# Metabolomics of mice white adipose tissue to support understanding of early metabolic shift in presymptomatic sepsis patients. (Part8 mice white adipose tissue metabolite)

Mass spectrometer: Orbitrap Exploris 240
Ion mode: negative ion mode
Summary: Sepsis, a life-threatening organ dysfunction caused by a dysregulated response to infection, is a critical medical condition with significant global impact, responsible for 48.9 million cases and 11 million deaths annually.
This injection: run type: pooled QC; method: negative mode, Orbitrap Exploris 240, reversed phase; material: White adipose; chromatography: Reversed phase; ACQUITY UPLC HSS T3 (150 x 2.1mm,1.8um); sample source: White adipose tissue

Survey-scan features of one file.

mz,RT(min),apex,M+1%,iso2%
342.997,4.19,1.6e5,-,-
264.981,4.19,1.5e5,-,-
101.941,4.19,1.4e5,-,-
143.935,4.19,1.4e5,-,-
231.020,4.19,1.1e5,-,-
236.929,4.19,1.1e5,-,-
596.882,4.19,8.7e4,25,-
265.989,4.19,8.2e4,-,-
389.003,4.19,8.0e4,-,-
406.104,4.19,7.7e4,-,-
321.015,4.19,7.3e4,-,-
213.918,4.19,6.9e4,-,-
474.092,4.19,6.0e4,-,-
421.948,4.19,5.2e4,-,-
254.952,4.19,5.1e4,-,-
392.945,4.19,5.1e4,-,-
188.888,4.19,5.0e4,-,-
332.969,4.19,4.5e4,-,-
273.014,4.19,4.0e4,-,-
287.987,4.19,3.8e4,-,-
316.109,4.19,3.7e4,-,-
220.991,4.19,3.4e4,-,-
428.086,4.19,3.4e4,-,-
292.000,4.19,3.3e4,-,-
303.973,4.19,3.0e4,-,-
160.893,4.20,1.4e5,-,-
159.894,4.20,1.2e5,-,-
156.895,4.20,9.1e4,-,-
164.895,4.20,7.0e4,-,-
284.026,4.20,6.8e4,-,-
266.978,4.20,4.1e4,-,-
168.836,4.20,3.8e4,-,-
538.876,4.20,3.7e4,-,-
567.878,4.20,3.2e4,-,-
158.893,4.21,6.5e4,-,-
210.885,4.21,5.2e4,-,-
207.919,4.21,4.5e4,-,-
320.864,4.21,3.1e4,-,-
248.904,4.23,7.8e4,-,-
172.830,4.23,3.8e4,-,-
195.811,4.23,3.6e4,-,-
217.119,4.25,6.6e4,-,-
257.914,4.27,1.0e5,-,-
380.886,4.27,7.5e4,-,-
234.956,4.27,6.3e4,-,-
279.954,4.27,4.9e4,-,-
426.892,4.27,4.8e4,-,-
255.936,4.27,3.8e4,-,-
234.928,4.28,9.6e4,-,-
232.930,4.30,1.6e5,-,-
117.019,4.31,9.1e4,-,-
161.850,4.35,1.4e5,-,-
163.847,4.35,1.2e5,-,-
209.834,4.35,9.9e4,-,-
238.875,4.35,8.4e4,-,-
165.844,4.35,4.2e4,-,-
228.846,4.35,4.2e4,-,-
283.856,4.35,3.7e4,-,-
285.853,4.35,3.3e4,-,-
253.965,4.35,3.1e4,-,-
656.715,4.37,5.0e4,-,-
137.036,4.38,9.5e4,-,-
360.977,4.38,6.5e4,-,-
611.718,4.38,3.3e4,-,-
98.907,4.39,5.5e4,-,-
272.089,4.39,5.1e4,-,-
262.087,4.39,3.7e4,-,-
325.997,4.40,1.7e5,-,-
180.067,4.40,1.6e5,-,-
217.119,4.40,1.6e5,-,-
425.922,4.40,6.3e4,-,-
314.960,4.40,5.2e4,-,-
267.099,4.40,4.2e4,-,-
396.919,4.40,3.1e4,-,-
350.937,4.41,7.5e4,-,-
360.965,4.41,7.3e4,-,-
352.934,4.41,5.2e4,-,-
370.994,4.41,4.4e4,-,-
340.908,4.41,3.7e4,-,-
286.188,4.43,6.3e4,-,-
136.863,4.44,1.4e5,-,-
572.081,4.44,8.4e4,-,-
210.885,4.44,5.2e4,-,-
316.801,4.44,4.5e4,-,-
172.830,4.44,4.2e4,-,-
259.816,4.45,3.0e4,-,-
157.872,4.46,1.8e5,-,-
163.847,4.46,1.3e5,-,-
219.081,4.46,8.0e4,-,-
211.918,4.46,6.9e4,-,-
197.808,4.46,5.8e4,-,-
265.851,4.46,5.2e4,-,-
195.811,4.46,4.5e4,-,-
159.869,4.46,4.4e4,-,-
168.836,4.46,4.3e4,-,-
267.146,4.46,3.9e4,-,-
103.040,4.50,1.6e5,-,-
343.995,4.51,1.1e5,11,-
191.020,4.51,9.9e4,-,-
664.057,4.51,9.3e4,-,-
633.128,4.51,8.0e4,-,-
203.973,4.51,6.7e4,-,-
764.989,4.51,5.7e4,-,-
687.046,4.51,3.9e4,-,-
229.902,4.52,1.6e5,-,-
219.009,4.52,7.8e4,-,-
193.944,4.52,7.2e4,-,-
260.940,4.52,3.5e4,-,-
348.895,4.52,3.2e4,-,-
286.928,4.56,1.6e5,-,-
313.959,4.56,1.4e5,-,-
245.114,4.56,1.2e5,-,-
276.899,4.56,1.0e5,-,-
108.020,4.56,9.8e4,-,-
278.896,4.56,6.6e4,-,-
318.938,4.56,5.7e4,-,-
396.881,4.56,5.6e4,-,-
152.023,4.56,5.2e4,-,-
250.951,4.56,4.0e4,-,-
271.931,4.56,3.9e4,-,-
298.957,4.56,3.7e4,-,-
442.887,4.56,3.7e4,-,-
220.909,4.56,3.2e4,-,-
250.922,4.57,1.8e5,-,-
362.051,4.58,3.2e4,-,-
295.094,4.59,5.1e4,-,-
342.987,4.60,2.0e5,-,-
359.031,4.60,1.8e5,-,-
371.921,4.60,1.5e5,-,-
390.933,4.60,1.2e5,12,-
200.056,4.60,1.1e5,-,-
365.932,4.60,1.0e5,-,-
445.943,4.60,9.8e4,-,-
231.135,4.60,8.3e4,-,-
488.917,4.60,8.1e4,-,-
385.989,4.60,7.4e4,-,-
113.989,4.60,5.5e4,-,-
455.972,4.60,5.3e4,-,-
437.967,4.60,4.6e4,-,-
427.938,4.60,4.4e4,-,-
219.081,4.61,7.0e4,-,-
103.040,4.64,1.5e5,-,-
429.986,4.64,4.4e4,-,-
245.114,4.66,1.6e5,-,-
498.785,4.66,3.7e4,-,-
258.146,4.67,1.5e5,-,-
336.060,4.67,6.6e4,-,-
210.885,4.68,6.0e4,-,-
419.990,4.71,1.7e5,-,-
248.887,4.71,1.0e5,-,-
464.988,4.71,9.5e4,-,-
565.921,4.71,9.5e4,-,-
188.002,4.71,8.1e4,-,-
237.933,4.71,7.0e4,-,-
444.930,4.71,6.9e4,-,-
207.919,4.71,6.4e4,-,-
454.960,4.71,5.8e4,-,-
247.962,4.71,5.6e4,-,-
409.961,4.71,3.6e4,-,-
161.045,4.72,8.0e4,-,-
92.920,4.72,6.2e4,-,-
285.909,4.72,4.6e4,-,-
258.182,4.72,3.9e4,-,-
136.863,4.73,1.6e5,-,-
134.988,4.73,1.0e5,-,-
328.828,4.73,7.1e4,-,-
159.869,4.73,6.7e4,-,-
178.880,4.73,5.2e4,-,-
297.827,4.73,5.1e4,-,-
408.789,4.73,3.3e4,-,-
453.786,4.74,6.6e4,-,-
484.790,4.74,4.5e4,-,-
153.900,4.75,1.1e5,-,-
193.877,4.75,9.5e4,-,-
149.887,4.75,8.0e4,-,-
207.976,4.75,5.3e4,-,-
292.167,4.75,4.5e4,-,-
174.865,4.75,4.1e4,-,-
318.798,4.75,4.0e4,-,-
187.109,4.75,3.4e4,-,-
138.860,4.75,3.1e4,-,-
197.890,4.76,1.1e5,-,-
316.801,4.76,6.4e4,-,-
275.906,4.76,3.0e4,-,-
346.056,4.77,7.9e4,-,-
228.960,4.77,4.0e4,-,-
298.070,4.78,1.0e5,-,-
137.036,4.78,3.9e4,-,-
420.974,4.80,1.1e5,-,-
566.905,4.80,3.4e4,-,-
251.053,4.80,3.1e4,-,-
436.969,4.81,5.9e4,-,-
461.909,4.81,5.6e4,-,-
212.882,4.82,4.9e4,-,-
129.867,4.84,6.8e4,-,-
225.916,4.84,4.6e4,-,-
253.955,4.84,4.0e4,-,-
235.944,4.85,7.3e4,-,-
277.086,4.85,5.4e4,-,-
309.109,4.85,5.3e4,-,-
210.879,4.88,3.1e4,-,-
221.842,4.89,1.7e5,-,-
153.913,4.89,6.7e4,-,-
123.878,4.89,5.9e4,-,-
521.774,4.89,4.3e4,33,-
340.854,4.89,4.2e4,-,-
123.902,4.91,1.1e5,-,-
167.928,4.91,1.0e5,-,-
238.875,4.91,9.1e4,-,-
133.907,4.91,8.2e4,-,-
248.904,4.91,6.6e4,-,-
189.870,4.91,6.6e4,-,-
252.916,4.91,6.1e4,-,-
656.715,4.91,6.1e4,-,-
303.913,4.91,6.1e4,-,-
91.912,4.91,6.0e4,-,-
283.856,4.91,4.7e4,-,-
265.890,4.91,4.5e4,-,-
230.843,4.91,4.2e4,-,-
158.908,4.91,3.8e4,-,-
275.918,4.91,3.7e4,-,-
161.850,4.93,1.5e5,-,-
163.847,4.93,1.5e5,-,-
259.130,4.93,1.2e5,-,-
209.834,4.93,1.2e5,-,-
361.961,4.93,1.1e5,-,-
187.873,4.93,9.7e4,-,-
199.899,4.93,9.4e4,-,-
255.822,4.93,8.3e4,-,-
197.808,4.93,8.3e4,-,-
257.819,4.93,8.1e4,-,-
148.879,4.93,7.5e4,-,-
213.873,4.93,7.5e4,-,-
293.885,4.93,6.8e4,-,-
195.811,4.93,5.8e4,-,-
201.889,4.93,5.7e4,-,-
144.923,4.93,5.4e4,-,-
242.887,4.93,4.7e4,-,-
279.906,4.93,3.8e4,-,-
251.104,4.94,6.0e4,-,-
267.848,4.94,5.0e4,-,-
157.899,4.94,3.7e4,-,-
199.805,4.94,3.6e4,-,-
494.790,4.95,8.5e4,-,-
143.884,4.95,4.2e4,-,-
203.886,4.95,4.0e4,-,-
556.719,4.95,3.8e4,-,-
211.918,4.96,1.7e5,-,-
223.902,4.96,8.8e4,-,-
165.844,4.96,6.5e4,-,-
228.846,4.96,5.9e4,-,-
240.872,4.96,4.3e4,-,-
125.899,4.96,3.8e4,-,-
223.839,4.96,3.5e4,-,-
285.853,4.96,3.3e4,-,-
265.851,4.97,6.3e4,-,-
122.894,4.97,4.0e4,-,-
146.935,4.97,3.3e4,-,-
307.856,4.99,1.7e5,-,-
298.835,4.99,4.5e4,-,-
476.094,5.00,1.2e5,-,-
346.046,5.00,8.2e4,-,-
163.929,5.00,6.2e4,-,-
309.856,5.00,4.0e4,-,-
182.897,5.01,1.3e5,-,-
138.907,5.01,1.0e5,-,-
334.081,5.01,7.7e4,-,-
482.790,5.01,7.2e4,-,-
203.906,5.01,5.6e4,-,-
234.924,5.01,3.2e4,-,-
286.188,5.02,1.3e5,-,-
611.717,5.02,3.8e4,-,-
533.774,5.02,3.5e4,-,-
429.912,5.04,9.7e4,-,-
229.937,5.04,5.2e4,-,-
395.932,5.04,5.0e4,-,-
389.943,5.04,4.5e4,-,-
469.955,5.04,3.8e4,-,-
429.126,5.04,3.5e4,-,-
589.074,5.05,1.7e5,-,-
335.061,5.05,1.4e5,-,-
588.066,5.05,1.3e5,-,-
427.915,5.05,1.1e5,-,-
512.929,5.05,9.8e4,-,-
339.838,5.05,9.2e4,-,-
383.043,5.05,8.1e4,-,-
366.998,5.05,7.5e4,-,-
414.945,5.05,6.6e4,-,-
434.986,5.05,5.9e4,-,-
320.173,5.05,5.9e4,-,-
466.923,5.05,5.6e4,-,-
511.921,5.05,4.7e4,-,-
408.002,5.05,4.5e4,-,-
397.031,5.05,4.3e4,-,-
461.978,5.05,4.3e4,-,-
480.991,5.05,4.1e4,-,-
341.835,5.05,3.8e4,-,-
658.859,5.05,3.6e4,-,-
411.008,5.05,3.4e4,-,-
514.929,5.05,3.4e4,-,-
580.916,5.05,3.1e4,-,-
415.231,5.08,3.5e4,-,-
267.098,5.10,5.2e4,-,-
282.084,5.11,1.5e5,-,-
230.843,5.11,3.1e4,-,-
199.899,5.12,8.5e4,-,-
187.109,5.12,8.2e4,-,-
656.715,5.12,5.3e4,-,-
237.934,5.12,4.8e4,-,-
611.718,5.12,3.2e4,-,-
238.875,5.13,7.4e4,-,-
293.885,5.13,6.4e4,-,-
213.873,5.13,6.3e4,-,-
416.847,5.13,4.6e4,-,-
202.072,5.13,3.6e4,-,-
265.890,5.13,3.5e4,-,-
275.919,5.13,3.4e4,-,-
141.913,5.13,3.3e4,-,-
346.056,5.15,1.4e5,-,-
398.001,5.15,8.0e4,-,-
408.030,5.15,4.0e4,-,-
376.066,5.16,8.1e4,-,-
273.065,5.17,3.2e4,-,-
377.940,5.18,1.9e5,-,-
387.969,5.18,1.2e5,-,-
365.071,5.18,9.6e4,-,-
235.082,5.18,9.3e4,-,-
413.917,5.18,6.9e4,-,-
367.047,5.18,5.4e4,-,-
411.920,5.19,7.2e4,-,-
559.921,5.21,8.8e4,-,-
899.030,5.21,4.2e4,91,-
449.968,5.21,3.6e4,-,-
195.913,5.21,3.0e4,-,-
459.997,5.23,1.2e5,23,-
382.054,5.23,5.1e4,-,-
504.994,5.23,4.7e4,-,-
231.871,5.25,1.1e5,-,-
210.950,5.25,5.8e4,-,-
239.903,5.26,1.9e5,-,-
400.983,5.26,1.6e5,-,-
411.012,5.26,1.6e5,-,-
256.955,5.26,1.5e5,-,-
390.954,5.26,1.2e5,-,-
412.019,5.26,1.1e5,-,-
380.082,5.26,8.9e4,-,-
163.929,5.26,7.8e4,-,-
392.951,5.26,7.7e4,-,-
402.980,5.26,6.0e4,-,-
334.077,5.26,3.9e4,-,-
253.919,5.26,3.5e4,-,-
338.859,5.27,9.6e4,-,-
482.790,5.28,8.0e4,-,-
246.965,5.28,4.3e4,-,-
556.720,5.28,3.8e4,-,-
157.899,5.28,3.8e4,-,-
289.934,5.28,3.2e4,-,-
251.104,5.29,1.6e5,-,-
177.957,5.29,1.5e5,-,-
213.915,5.29,6.1e4,-,-
275.880,5.29,6.0e4,-,-
189.870,5.29,4.9e4,-,-
195.811,5.29,4.8e4,-,-
228.846,5.29,4.6e4,-,-
344.183,5.29,4.3e4,-,-
221.842,5.31,1.6e5,-,-
161.850,5.31,1.2e5,-,-
163.847,5.31,1.1e5,-,-
123.902,5.31,1.1e5,-,-
209.834,5.31,1.0e5,-,-
255.822,5.31,8.0e4,-,-
257.819,5.31,7.5e4,-,-
197.808,5.31,7.1e4,-,-
252.916,5.31,6.6e4,-,-
303.913,5.31,6.3e4,-,-
248.903,5.31,6.1e4,-,-
123.878,5.31,5.7e4,-,-
279.906,5.31,4.5e4,-,-
242.887,5.31,4.5e4,-,-
165.844,5.31,4.1e4,-,-
169.925,5.31,3.8e4,-,-
283.856,5.31,3.8e4,-,-
143.884,5.31,3.7e4,-,-
234.924,5.31,3.5e4,-,-
199.805,5.31,3.1e4,-,-
409.930,5.33,5.5e4,-,-
321.872,5.33,3.8e4,-,-
360.072,5.34,1.8e5,-,-
382.993,5.34,1.4e5,-,-
427.991,5.34,1.0e5,-,-
407.933,5.34,8.8e4,-,-
417.962,5.34,8.4e4,-,-
372.965,5.34,8.2e4,-,-
482.919,5.34,5.3e4,-,-
835.985,5.34,3.6e4,-,-
469.949,5.35,2.0e5,-,-
470.938,5.35,1.9e5,-,-
589.932,5.35,1.8e5,21,-
433.973,5.35,1.6e5,-,-
471.946,5.35,1.1e5,-,-
